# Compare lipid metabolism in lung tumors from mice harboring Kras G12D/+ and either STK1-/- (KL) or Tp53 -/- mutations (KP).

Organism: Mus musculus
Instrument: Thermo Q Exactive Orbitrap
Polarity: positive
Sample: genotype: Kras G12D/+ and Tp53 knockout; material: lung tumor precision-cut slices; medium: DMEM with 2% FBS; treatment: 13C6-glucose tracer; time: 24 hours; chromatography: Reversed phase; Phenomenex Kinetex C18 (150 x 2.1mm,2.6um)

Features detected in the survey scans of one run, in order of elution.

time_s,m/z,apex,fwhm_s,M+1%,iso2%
1038,888.807,1.5e6,14,-,-
1038,915.741,8.0e5,15,-,-
1039,954.740,1.1e6,12,-,-
1040,891.818,2.9e6,30,-,-
1040,968.710,1.7e6,14,-,-
1040,875.768,8.8e6,10,-,-
1040,952.735,7.5e6,15,-,-
1040,999.822,6.1e6,18,44,-
1040,1024.833,2.2e6,37,87,-
1040,892.677,1.9e6,15,-,-
1041,835.750,3.8e6,28,43,13
1041,875.711,2.7e6,31,-,-
1041,878.718,2.3e6,25,39,-
1041,931.764,1.7e6,20,-,-
1041,854.759,1.9e6,18,56,-
1041,526.482,1.3e6,22,-,-
1041,935.864,1.2e6,27,-,-
1041,916.709,8.0e5,10,-,-
1042,902.720,5.3e6,13,53,21
1042,945.733,1.4e6,22,-,-
1042,953.738,3.6e6,12,-,-
1042,899.710,3.5e6,15,62,-
1043,998.819,7.7e6,20,-,-
1043,929.757,6.4e6,55,-,-
1043,918.694,1.1e6,12,-,-
1043,969.711,9.0e5,15,-,-
1044,901.779,1.1e6,14,-,-
1044,901.717,8.7e5,11,-,-
1045,869.787,7.9e5,17,-,-
1045,859.749,1.7e6,13,46,-
1045,856.741,1.4e6,17,-,-
1045,800.682,1.2e6,27,50,-
1045,915.684,9.4e5,13,-,-
1046,834.747,9.5e5,29,-,-
1046,946.736,9.2e5,41,-,-
1047,799.679,2.3e6,15,-,-
1047,803.692,1.7e6,27,-,-
1048,1426.391,2.7e6,13,85,68
1048,959.779,9.2e5,20,-,-
1049,997.796,6.2e6,29,39,-
